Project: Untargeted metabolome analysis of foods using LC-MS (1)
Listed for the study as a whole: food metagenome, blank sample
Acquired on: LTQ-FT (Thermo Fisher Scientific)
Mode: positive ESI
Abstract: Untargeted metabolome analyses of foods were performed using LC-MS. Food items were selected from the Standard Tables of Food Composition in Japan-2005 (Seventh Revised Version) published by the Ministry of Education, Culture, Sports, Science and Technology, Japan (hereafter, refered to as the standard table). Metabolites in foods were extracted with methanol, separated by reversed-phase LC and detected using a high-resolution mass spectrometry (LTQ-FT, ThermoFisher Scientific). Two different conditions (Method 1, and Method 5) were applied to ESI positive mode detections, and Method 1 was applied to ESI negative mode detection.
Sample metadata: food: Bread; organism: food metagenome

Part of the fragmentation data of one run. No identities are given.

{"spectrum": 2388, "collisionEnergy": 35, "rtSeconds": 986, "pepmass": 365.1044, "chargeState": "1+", "data": [[185.0723,112],[202.9671,951],[245.1461,36],[264.3036,22],[275.1260,170],[305.1584,1000],[317.2294,23],[335.0985,39],[347.2109,922]]}

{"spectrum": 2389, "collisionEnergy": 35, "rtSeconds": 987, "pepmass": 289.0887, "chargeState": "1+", "data": [[144.8358,27],[189.1289,1000],[208.2462,31],[243.2476,27],[253.0717,52],[271.0887,831],[272.0798,28],[280.1007,191]]}

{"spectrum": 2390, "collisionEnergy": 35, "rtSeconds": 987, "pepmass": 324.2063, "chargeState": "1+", "data": [[212.1747,38],[268.1536,1000]]}

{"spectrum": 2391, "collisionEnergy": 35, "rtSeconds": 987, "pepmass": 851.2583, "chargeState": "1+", "data": [[365.1448,98],[396.1786,39],[404.1716,73],[467.2452,49],[509.0970,382],[527.1084,568],[629.9988,180],[671.4214,172],[689.3033,1000],[690.1462,105],[762.4033,67],[791.2296,680],[792.3322,60],[833.3784,148]]}

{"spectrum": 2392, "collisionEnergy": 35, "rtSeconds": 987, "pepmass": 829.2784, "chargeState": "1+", "data": [[383.3090,71],[700.8065,370],[706.3117,707],[710.6176,121],[712.1787,219],[762.6684,275],[797.5898,1000]]}

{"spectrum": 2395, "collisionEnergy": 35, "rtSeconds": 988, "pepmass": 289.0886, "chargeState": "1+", "data": [[189.0241,1000],[199.9328,20],[271.1724,637],[280.0345,71],[280.7380,42]]}

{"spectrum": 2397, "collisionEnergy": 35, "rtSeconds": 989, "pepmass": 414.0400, "data": [[294.0999,139],[301.1992,346],[302.1638,53],[306.1136,48],[324.0724,1000],[365.9285,21],[378.0598,39],[383.7317,21],[395.4508,72],[396.1487,106]]}

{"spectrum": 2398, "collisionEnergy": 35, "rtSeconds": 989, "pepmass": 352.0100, "data": [[233.8890,142],[261.9822,109],[303.9467,62],[316.0120,457],[333.8947,1000]]}

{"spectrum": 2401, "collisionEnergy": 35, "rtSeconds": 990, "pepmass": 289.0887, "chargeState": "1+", "data": [[145.0212,24],[170.8452,49],[189.0069,1000],[190.1578,23],[229.1760,22],[242.9338,27],[247.9292,53],[266.3039,35],[271.0769,531],[280.2552,36]]}

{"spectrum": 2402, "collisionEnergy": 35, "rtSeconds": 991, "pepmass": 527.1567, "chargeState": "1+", "data": [[305.2046,21],[347.2457,368],[365.1898,1000],[366.1605,20],[407.1940,21],[467.2012,234],[509.3149,77]]}

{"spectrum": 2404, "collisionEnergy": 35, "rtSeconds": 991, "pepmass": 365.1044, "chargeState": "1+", "data": [[184.9556,102],[202.9969,446],[204.1424,399],[247.8661,279],[275.0248,113],[276.0314,93],[305.1736,520],[306.2177,1000],[307.3188,67],[321.7798,21],[335.0662,67],[347.1826,154],[348.1859,591],[349.0341,65]]}

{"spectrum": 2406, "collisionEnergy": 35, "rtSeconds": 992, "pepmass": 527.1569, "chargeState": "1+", "data": [[347.1593,401],[365.1924,1000],[407.2501,21],[467.3193,228],[509.2410,83]]}

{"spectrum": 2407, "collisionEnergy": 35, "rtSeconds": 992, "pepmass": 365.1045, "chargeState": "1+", "data": [[185.1240,83],[186.1212,53],[203.1442,775],[204.0822,317],[264.2713,30],[266.0108,28],[275.9609,170],[305.1666,414],[306.1768,1000],[306.8806,23],[318.0918,59],[336.1978,60],[348.1729,713],[348.9216,63]]}

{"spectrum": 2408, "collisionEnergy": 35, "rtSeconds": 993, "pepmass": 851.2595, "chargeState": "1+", "data": [[364.9798,147],[467.2662,33],[509.4077,234],[510.3734,38],[527.3570,226],[528.3665,61],[671.4044,602],[689.3328,1000],[690.4136,119],[731.0322,46],[791.3747,247]]}

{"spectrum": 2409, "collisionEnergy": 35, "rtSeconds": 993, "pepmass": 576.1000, "data": [[395.9351,123],[429.3140,415],[486.2307,1000],[539.5946,526]]}

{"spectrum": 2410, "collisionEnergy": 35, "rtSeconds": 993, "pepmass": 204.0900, "data": [[68.0862,91],[95.9107,145],[96.9179,68],[113.9385,468],[125.9344,447],[138.0504,181],[144.0552,350],[144.9685,151],[149.9532,81],[155.9554,130],[162.1348,73],[167.8475,1000],[176.1131,72],[185.9868,673]]}

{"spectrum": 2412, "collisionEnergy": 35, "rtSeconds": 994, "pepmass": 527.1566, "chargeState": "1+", "data": [[347.1461,363],[365.1895,1000],[366.3965,27],[407.2614,29],[467.2644,237],[509.3499,136]]}

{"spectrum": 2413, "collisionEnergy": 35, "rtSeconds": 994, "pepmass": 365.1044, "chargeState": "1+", "data": [[185.0545,85],[186.0825,58],[203.0314,664],[204.0879,433],[247.8031,105],[275.2176,151],[276.0262,117],[305.1173,467],[306.1047,923],[320.1126,119],[330.1995,94],[336.2096,68],[347.1578,130],[348.2002,1000]]}

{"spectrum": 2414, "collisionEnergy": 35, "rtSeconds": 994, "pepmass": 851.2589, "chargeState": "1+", "data": [[347.1969,40],[509.1419,204],[527.3574,173],[629.4882,24],[670.8715,136],[671.4944,179],[689.2654,1000],[690.3867,54],[769.7862,58],[791.4182,490],[792.2512,74],[833.2603,88],[834.3793,20]]}

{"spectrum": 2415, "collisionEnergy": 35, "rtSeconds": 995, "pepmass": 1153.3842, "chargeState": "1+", "data": [[974.4661,296],[1094.7075,1000]]}

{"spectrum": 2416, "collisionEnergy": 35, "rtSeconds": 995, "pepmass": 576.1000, "data": [[395.6927,84],[419.9279,100],[446.8317,80],[456.1988,154],[458.0093,125],[486.1185,1000],[512.9494,148],[514.7658,146],[516.3039,180],[529.9925,318],[540.0499,102],[546.3320,107],[557.2508,125],[558.2233,366]]}

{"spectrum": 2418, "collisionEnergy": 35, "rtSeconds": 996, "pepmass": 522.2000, "data": [[162.8944,76],[277.1195,52],[289.1269,259],[324.9792,833],[366.1733,103],[377.7247,37],[401.6987,83],[402.8713,38],[411.9722,160],[446.1674,141],[486.5634,1000],[487.2514,399],[504.0507,76],[504.6940,772]]}

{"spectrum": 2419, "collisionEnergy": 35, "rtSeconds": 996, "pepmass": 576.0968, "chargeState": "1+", "data": [[348.2672,482],[365.2706,143],[394.9875,503],[395.9403,475],[413.3336,73],[422.2844,437],[451.8920,239],[456.8755,107],[486.1586,1000],[529.2382,281],[540.0472,310],[558.2560,693]]}

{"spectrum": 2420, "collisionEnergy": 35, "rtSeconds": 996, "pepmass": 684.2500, "data": [[325.0322,138],[331.2775,296],[403.1606,152],[429.1551,390],[503.8306,494],[527.9187,354],[528.5392,240],[566.0739,1000],[608.5878,382],[615.9605,418],[638.1538,207],[645.5508,225],[666.0211,700],[666.9640,207]]}

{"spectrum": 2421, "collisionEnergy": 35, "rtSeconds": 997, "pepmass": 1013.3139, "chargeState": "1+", "data": [[509.2711,118],[527.2474,35],[629.5183,21],[671.3092,116],[689.3286,267],[833.2502,234],[851.4462,1000],[893.4417,60],[953.4150,213],[974.8816,28],[975.8724,27],[993.7538,22]]}

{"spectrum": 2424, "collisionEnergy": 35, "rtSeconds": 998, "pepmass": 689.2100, "data": [[347.1964,128],[365.2182,145],[509.1977,358],[510.2454,21],[527.2449,1000],[528.2642,26],[629.3672,261],[630.4786,24],[671.3885,40]]}

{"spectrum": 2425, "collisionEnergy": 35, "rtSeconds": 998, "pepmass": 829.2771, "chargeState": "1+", "data": [[370.4581,264],[511.4021,396],[591.1232,499],[769.7682,428],[790.9921,1000]]}

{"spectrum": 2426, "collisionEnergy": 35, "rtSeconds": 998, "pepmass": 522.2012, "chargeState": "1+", "data": [[289.2790,112],[299.2410,30],[324.3091,57],[325.0648,1000],[336.1188,21],[341.7265,33],[342.8726,130],[366.1741,58],[404.3044,32],[405.3505,42],[462.0531,71],[487.3946,51],[504.8012,729]]}

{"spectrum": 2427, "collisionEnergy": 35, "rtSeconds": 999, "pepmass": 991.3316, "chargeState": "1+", "data": [[663.2468,79],[779.1104,388],[904.3444,1000]]}

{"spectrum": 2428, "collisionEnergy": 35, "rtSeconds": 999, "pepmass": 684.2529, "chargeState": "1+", "data": [[218.9122,320],[324.8538,358],[483.7718,494],[645.8193,455],[648.9511,819],[653.9387,1000],[667.2334,342]]}

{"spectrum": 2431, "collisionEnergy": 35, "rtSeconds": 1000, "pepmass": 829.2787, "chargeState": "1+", "data": [[528.2776,655],[549.0999,667],[577.1543,276],[591.4116,1000],[612.8994,363],[635.6198,350],[648.7796,490],[689.0571,88],[711.3497,366],[713.2335,623],[769.0864,263],[792.9883,567],[825.4448,427]]}

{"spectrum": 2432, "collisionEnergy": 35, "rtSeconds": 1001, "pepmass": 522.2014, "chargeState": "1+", "data": [[243.2032,111],[254.9624,78],[299.3316,41],[325.1661,697],[342.9608,100],[375.1887,106],[416.4793,27],[486.9665,1000],[503.3635,76],[504.5172,263],[505.1334,199]]}

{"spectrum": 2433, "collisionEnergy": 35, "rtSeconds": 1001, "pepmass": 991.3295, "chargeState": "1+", "data": [[849.4298,1000]]}

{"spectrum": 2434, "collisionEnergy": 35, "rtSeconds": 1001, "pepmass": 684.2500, "data": [[180.7546,1000],[568.7191,380],[663.9734,688]]}

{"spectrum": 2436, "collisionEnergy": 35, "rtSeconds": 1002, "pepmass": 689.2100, "data": [[347.2366,111],[365.2643,83],[509.3585,288],[527.2368,1000],[528.2208,21],[569.2037,24],[629.2891,201],[630.3439,39]]}

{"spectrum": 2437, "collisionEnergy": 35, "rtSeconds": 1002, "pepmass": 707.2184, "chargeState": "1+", "data": [[365.2244,1000],[558.4718,26],[561.0202,88],[633.0381,44]]}

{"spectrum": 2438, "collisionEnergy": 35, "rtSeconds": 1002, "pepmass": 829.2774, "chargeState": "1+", "data": [[277.7052,391],[487.0052,583],[548.9598,943],[578.6136,826],[590.9714,204],[648.2155,1000],[709.2513,524],[739.0020,258],[783.2544,279]]}

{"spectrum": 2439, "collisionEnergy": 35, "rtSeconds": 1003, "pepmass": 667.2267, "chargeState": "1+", "data": [[306.3616,106],[486.6997,109],[527.2284,799],[548.8548,1000],[576.2005,113],[595.1560,144],[621.1828,198]]}

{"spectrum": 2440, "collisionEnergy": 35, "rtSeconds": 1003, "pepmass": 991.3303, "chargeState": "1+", "data": [[493.0727,219],[648.7617,706],[743.3138,683],[789.9663,344],[819.9923,1000],[829.2793,308],[870.4362,472],[874.2041,396],[916.8573,494]]}

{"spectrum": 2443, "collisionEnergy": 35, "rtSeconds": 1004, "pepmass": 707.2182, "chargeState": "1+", "data": [[365.2581,1000],[545.3754,70],[602.0375,21],[619.6734,21],[644.2762,21],[646.7292,44]]}

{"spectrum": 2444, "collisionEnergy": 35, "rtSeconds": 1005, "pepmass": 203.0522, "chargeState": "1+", "data": [[112.9537,190],[116.0507,154],[142.0005,34],[143.0125,152],[162.0268,71],[175.0387,45],[184.9837,1000]]}

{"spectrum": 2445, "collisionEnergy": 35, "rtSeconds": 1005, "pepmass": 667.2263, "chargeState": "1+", "data": [[281.6987,171],[325.1315,326],[429.2178,299],[505.0905,176],[527.3461,586],[548.9655,1000],[577.1619,103],[585.2083,148],[606.0668,154],[628.7243,205],[631.0619,154],[648.7706,128]]}

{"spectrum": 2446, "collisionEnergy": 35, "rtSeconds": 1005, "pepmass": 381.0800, "data": [[217.1276,58],[219.0516,85],[244.9941,60],[263.0369,183],[290.9250,1000],[292.1499,48],[305.1231,56],[311.9255,133],[321.1744,91],[335.0860,581],[345.0180,220],[350.7608,49],[362.6506,185],[363.2923,451]]}

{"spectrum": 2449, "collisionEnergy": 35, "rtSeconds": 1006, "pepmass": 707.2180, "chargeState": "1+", "data": [[365.2658,1000],[649.1802,35]]}

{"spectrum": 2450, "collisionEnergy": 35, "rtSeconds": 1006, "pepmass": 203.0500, "data": [[112.9770,184],[132.9351,76],[139.1297,101],[143.0483,281],[167.0039,26],[174.9644,66],[184.9921,1000]]}

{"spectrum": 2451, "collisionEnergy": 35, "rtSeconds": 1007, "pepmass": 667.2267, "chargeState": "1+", "data": [[387.2664,147],[429.2388,333],[487.2770,94],[527.2898,1000],[549.3488,84],[649.4698,252]]}

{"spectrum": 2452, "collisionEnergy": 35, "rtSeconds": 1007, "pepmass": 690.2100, "data": [[347.1516,90],[348.2190,39],[365.1725,87],[366.3387,42],[509.2785,246],[510.3208,80],[527.2474,1000],[528.3062,471],[629.3761,171],[630.4018,79],[671.3936,22],[672.4598,43]]}

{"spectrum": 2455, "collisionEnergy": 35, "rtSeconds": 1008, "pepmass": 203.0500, "data": [[112.8720,317],[126.0399,63],[130.9285,76],[139.0311,111],[143.1102,71],[161.0066,41],[175.0300,174],[185.0607,1000]]}

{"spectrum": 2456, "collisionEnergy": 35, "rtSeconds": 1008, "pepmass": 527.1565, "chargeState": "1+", "data": [[185.0308,38],[347.1237,336],[348.4199,887],[365.2471,1000],[366.2839,672],[467.3544,276],[468.2346,887],[485.0160,53],[510.0754,77]]}

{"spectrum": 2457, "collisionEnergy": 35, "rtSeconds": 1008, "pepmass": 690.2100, "data": [[348.1212,155],[365.2175,83],[368.9010,38],[509.3227,284],[510.2349,238],[527.3051,1000],[528.2560,957],[529.6725,171],[555.2584,61],[562.4467,145],[630.3838,101],[643.2883,152],[652.0760,79],[671.5184,110]]}

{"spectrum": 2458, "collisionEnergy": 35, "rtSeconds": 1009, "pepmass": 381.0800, "data": [[202.8332,82],[216.1221,86],[256.9807,164],[261.1172,177],[262.9592,611],[281.0304,431],[291.1798,500],[309.0247,129],[317.1387,84],[334.9822,1000],[343.1986,103],[351.1098,110],[362.3045,579],[363.1019,559]]}

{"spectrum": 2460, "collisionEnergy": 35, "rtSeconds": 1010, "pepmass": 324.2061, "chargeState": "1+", "data": [[212.1842,27],[268.2164,1000],[306.0820,23]]}

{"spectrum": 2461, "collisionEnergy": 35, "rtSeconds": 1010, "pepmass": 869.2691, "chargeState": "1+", "data": [[707.4104,424],[729.4578,1000],[770.6664,460],[811.0384,943]]}

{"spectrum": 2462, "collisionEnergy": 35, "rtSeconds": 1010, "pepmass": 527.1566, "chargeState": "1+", "data": [[305.2889,28],[347.1476,423],[348.1237,83],[365.1900,1000],[366.2827,214],[437.2848,21],[467.1782,218],[468.2251,123],[509.3331,79],[510.3096,22]]}

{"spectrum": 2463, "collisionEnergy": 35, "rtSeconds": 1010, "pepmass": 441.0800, "data": [[304.9258,108],[323.0255,1000],[404.7298,41],[422.9680,87]]}

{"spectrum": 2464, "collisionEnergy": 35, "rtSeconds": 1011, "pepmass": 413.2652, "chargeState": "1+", "data": [[170.8800,72],[188.9657,69],[246.8496,59],[277.1229,46],[292.9587,37],[294.9727,51],[301.1707,1000],[307.0295,48],[321.1532,109],[322.7213,190],[323.3672,193],[366.8669,114],[372.0149,105],[395.1861,86]]}

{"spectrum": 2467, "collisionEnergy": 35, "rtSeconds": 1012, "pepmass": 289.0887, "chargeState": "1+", "data": [[170.9354,29],[183.1382,23],[189.0191,1000],[208.0769,24],[245.2167,24],[271.0492,537],[280.1121,217]]}

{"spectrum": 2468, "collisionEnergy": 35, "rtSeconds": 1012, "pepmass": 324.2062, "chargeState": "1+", "data": [[212.1186,21],[268.1133,1000]]}

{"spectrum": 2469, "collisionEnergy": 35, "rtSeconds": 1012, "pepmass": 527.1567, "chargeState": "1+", "data": [[347.2390,600],[348.1865,84],[365.1530,1000],[366.2184,213],[467.2675,327],[468.3299,107],[509.2596,152],[510.2480,47]]}

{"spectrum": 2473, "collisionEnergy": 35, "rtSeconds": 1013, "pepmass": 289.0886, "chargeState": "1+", "data": [[170.9398,34],[189.0085,1000],[243.1599,23],[271.1464,662],[280.0758,129]]}

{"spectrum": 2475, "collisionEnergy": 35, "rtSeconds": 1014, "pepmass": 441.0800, "data": [[261.1201,34],[262.8519,28],[304.9492,131],[323.0447,1000],[365.2194,26],[395.0301,49],[423.0229,119]]}

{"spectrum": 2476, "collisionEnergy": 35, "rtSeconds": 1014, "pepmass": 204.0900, "data": [[83.9802,74],[95.8961,130],[113.9671,520],[126.0338,193],[127.0057,72],[138.0214,235],[144.0335,286],[144.9697,58],[149.8649,62],[156.0916,198],[162.0811,34],[167.9793,1000],[185.9225,714],[187.0666,78]]}

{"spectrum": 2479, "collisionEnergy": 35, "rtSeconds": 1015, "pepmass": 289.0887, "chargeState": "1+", "data": [[188.9831,1000],[271.0829,613],[280.0767,148]]}

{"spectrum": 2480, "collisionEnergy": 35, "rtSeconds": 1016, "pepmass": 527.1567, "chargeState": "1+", "data": [[347.1560,411],[348.1627,26],[365.2139,1000],[407.3383,23],[467.2060,198],[509.2205,53]]}

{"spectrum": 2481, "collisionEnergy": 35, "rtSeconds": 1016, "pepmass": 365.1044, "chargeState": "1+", "data": [[185.8631,85],[203.0319,428],[204.0276,1000],[226.9677,74],[245.0126,61],[248.0699,131],[276.0277,222],[305.2130,851],[306.2213,462],[317.1771,63],[320.1140,150],[347.2106,295],[348.1918,757],[349.2692,65]]}

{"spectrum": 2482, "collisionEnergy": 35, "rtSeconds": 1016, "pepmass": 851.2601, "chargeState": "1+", "data": [[347.2173,61],[365.3030,79],[509.3467,281],[527.3214,614],[528.2617,60],[629.5324,39],[671.3787,389],[672.3887,36],[689.3524,1000],[690.4942,52],[731.3975,134],[791.2258,288],[792.2683,47],[813.0273,27]]}

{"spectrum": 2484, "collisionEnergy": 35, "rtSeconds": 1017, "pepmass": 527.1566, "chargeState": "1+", "data": [[305.0561,24],[347.2289,392],[365.2161,1000],[366.3480,30],[467.2495,171],[509.3409,81]]}

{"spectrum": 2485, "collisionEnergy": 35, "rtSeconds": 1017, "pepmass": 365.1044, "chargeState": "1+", "data": [[202.9729,298],[275.1102,246],[276.2614,246],[294.2574,148],[305.2274,166],[306.0550,359],[311.3797,58],[348.2003,1000],[349.3590,214]]}

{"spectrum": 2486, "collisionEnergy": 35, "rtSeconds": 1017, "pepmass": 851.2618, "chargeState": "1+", "data": [[347.0710,25],[365.1431,37],[509.2988,241],[527.3122,410],[629.4683,25],[671.3497,189],[689.2971,1000],[791.2844,325],[792.4180,80],[833.4899,33]]}

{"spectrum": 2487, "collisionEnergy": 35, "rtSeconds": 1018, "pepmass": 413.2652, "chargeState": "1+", "data": [[155.1994,42],[171.1148,79],[188.9960,23],[239.1871,26],[259.0891,38],[293.2164,37],[295.2934,24],[301.1390,1000],[305.0583,92],[321.0686,129],[365.4166,35],[366.6955,58],[377.2770,39],[395.3454,202]]}

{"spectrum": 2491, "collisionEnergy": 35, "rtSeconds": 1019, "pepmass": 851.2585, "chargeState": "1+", "data": [[347.0914,116],[365.2407,34],[509.3779,266],[527.2164,407],[528.4482,37],[671.4789,144],[689.3852,1000],[762.7128,38],[791.4080,205],[792.1743,238],[805.4008,66],[833.1249,53]]}

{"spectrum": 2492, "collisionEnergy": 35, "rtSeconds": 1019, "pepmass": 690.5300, "data": [[347.1147,120],[348.2437,261],[349.3851,42],[365.2675,180],[366.1122,191],[367.3005,91],[509.3686,115],[510.4786,187],[511.3178,100],[527.3610,338],[528.2623,1000],[529.3046,258],[630.3752,149],[672.3996,52]]}

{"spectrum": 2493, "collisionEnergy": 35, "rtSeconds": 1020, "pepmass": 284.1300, "data": [[135.0947,56],[161.1327,28],[183.0898,31],[191.0679,20],[220.1691,55],[238.2685,25],[249.0353,424],[266.8397,1000],[274.7799,63]]}

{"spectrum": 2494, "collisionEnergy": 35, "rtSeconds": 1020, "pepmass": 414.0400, "data": [[171.1034,39],[189.2086,97],[296.2309,45],[301.2393,1000],[302.2292,97],[311.0588,52],[322.1842,58],[324.0646,993],[341.9884,61],[361.0106,36],[378.1315,88],[385.7112,53],[395.3660,83],[396.2599,271]]}

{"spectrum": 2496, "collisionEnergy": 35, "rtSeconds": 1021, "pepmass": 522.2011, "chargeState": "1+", "data": [[231.2332,23],[288.1511,41],[324.7549,390],[342.7411,162],[351.0041,77],[361.2210,39],[395.9301,20],[403.7067,30],[485.4415,50],[486.7233,1000],[487.3912,111],[504.2070,227],[505.0695,160]]}

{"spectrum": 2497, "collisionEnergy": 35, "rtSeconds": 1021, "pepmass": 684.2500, "data": [[253.2708,1000],[486.6664,347],[538.8233,389],[650.5544,927],[667.5363,930]]}

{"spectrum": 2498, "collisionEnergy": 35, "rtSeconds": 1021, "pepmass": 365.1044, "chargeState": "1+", "data": [[185.0948,200],[185.9872,76],[202.9884,741],[204.0683,467],[247.8985,123],[275.1292,112],[276.0541,114],[305.1741,382],[306.2469,847],[330.2070,59],[336.0067,88],[347.2048,277],[348.1706,1000],[357.6900,59]]}

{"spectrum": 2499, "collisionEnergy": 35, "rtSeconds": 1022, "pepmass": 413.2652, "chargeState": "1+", "data": [[170.9981,66],[189.0289,73],[292.9468,26],[294.8952,26],[301.2762,1000],[305.0990,22],[310.9146,45],[321.1294,195],[322.7614,145],[349.3141,22],[353.1454,55],[366.9650,113],[377.1678,24],[395.1852,163]]}

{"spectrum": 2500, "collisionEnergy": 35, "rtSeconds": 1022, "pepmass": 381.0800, "data": [[172.0086,230],[219.1402,293],[252.2396,263],[260.7503,342],[262.1210,248],[262.9546,588],[311.7684,350],[316.9655,731],[321.3323,564],[322.8712,172],[329.9124,163],[335.0356,621],[344.7428,596],[362.7827,1000]]}

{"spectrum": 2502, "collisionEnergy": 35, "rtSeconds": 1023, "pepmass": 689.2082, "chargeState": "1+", "data": [[347.2109,246],[365.1805,286],[509.3438,197],[527.2562,1000],[629.4334,145],[671.2260,26]]}

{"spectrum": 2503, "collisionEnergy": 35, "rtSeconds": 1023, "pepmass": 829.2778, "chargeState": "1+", "data": [[294.7595,382],[352.0253,561],[469.1945,938],[689.4991,1000],[710.9753,222],[756.9910,534],[770.9294,918],[782.8470,578],[791.2244,707]]}

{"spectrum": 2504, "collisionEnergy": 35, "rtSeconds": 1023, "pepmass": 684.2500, "data": [[283.9718,192],[341.1047,223],[503.4095,323],[514.4584,515],[535.9581,1000],[544.1083,374],[577.6273,115],[624.6948,553],[642.7508,270],[649.0778,390]]}

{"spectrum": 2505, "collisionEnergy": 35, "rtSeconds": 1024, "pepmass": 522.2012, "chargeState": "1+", "data": [[178.9462,29],[180.1523,30],[306.9386,39],[324.8716,874],[341.1921,26],[342.7882,346],[402.1293,29],[476.5321,27],[482.7989,64],[486.4606,1000],[487.0915,823],[503.5253,29],[504.3319,392],[505.1981,192]]}

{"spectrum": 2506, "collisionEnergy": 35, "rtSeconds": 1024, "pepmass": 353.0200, "data": [[204.8342,34],[232.9425,343],[235.0123,446],[245.1020,110],[262.8511,1000],[271.9952,115],[275.0742,23],[281.0191,23],[293.0105,278],[316.9375,65],[322.8222,52],[334.9901,415]]}

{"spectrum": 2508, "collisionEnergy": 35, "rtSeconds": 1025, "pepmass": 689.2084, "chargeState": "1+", "data": [[347.1559,267],[365.3011,358],[509.2729,243],[510.2020,30],[527.2628,1000],[528.3269,53],[629.6091,42],[630.4721,20],[671.3674,70]]}

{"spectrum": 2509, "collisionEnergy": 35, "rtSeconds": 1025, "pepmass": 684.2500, "data": [[307.2617,167],[324.8219,1000],[410.4651,369],[539.0871,72],[544.3235,171],[622.2532,260],[652.5167,688]]}

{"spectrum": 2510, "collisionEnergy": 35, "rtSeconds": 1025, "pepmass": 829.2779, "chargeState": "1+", "data": [[325.2778,269],[509.0762,166],[549.2219,849],[550.3993,249],[563.0624,209],[591.3090,428],[666.8032,220],[689.2925,66],[757.0124,1000],[797.1172,111],[810.2305,391],[811.7287,188]]}

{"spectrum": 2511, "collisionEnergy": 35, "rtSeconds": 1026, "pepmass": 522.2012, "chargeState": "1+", "data": [[288.9019,34],[321.0848,63],[325.0821,218],[334.0601,39],[342.8755,149],[432.2164,32],[478.0709,26],[486.7055,1000],[504.8946,379]]}

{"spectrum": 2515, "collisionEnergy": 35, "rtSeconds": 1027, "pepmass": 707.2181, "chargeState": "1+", "data": [[365.2414,1000],[545.5620,22],[688.7973,37]]}

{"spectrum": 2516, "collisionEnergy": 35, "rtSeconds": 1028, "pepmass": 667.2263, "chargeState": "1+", "data": [[227.2202,79],[398.2767,112],[407.9766,94],[429.1028,87],[438.8531,46],[486.9442,326],[500.4404,41],[511.3769,132],[527.4474,1000],[548.8067,28],[576.1112,94],[630.6545,55],[631.3152,74],[649.2320,131]]}

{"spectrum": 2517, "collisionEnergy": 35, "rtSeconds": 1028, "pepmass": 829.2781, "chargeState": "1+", "data": [[429.0498,224],[440.7221,187],[487.1623,507],[524.8840,109],[591.3967,694],[648.9333,402],[711.2250,1000],[731.3539,247]]}
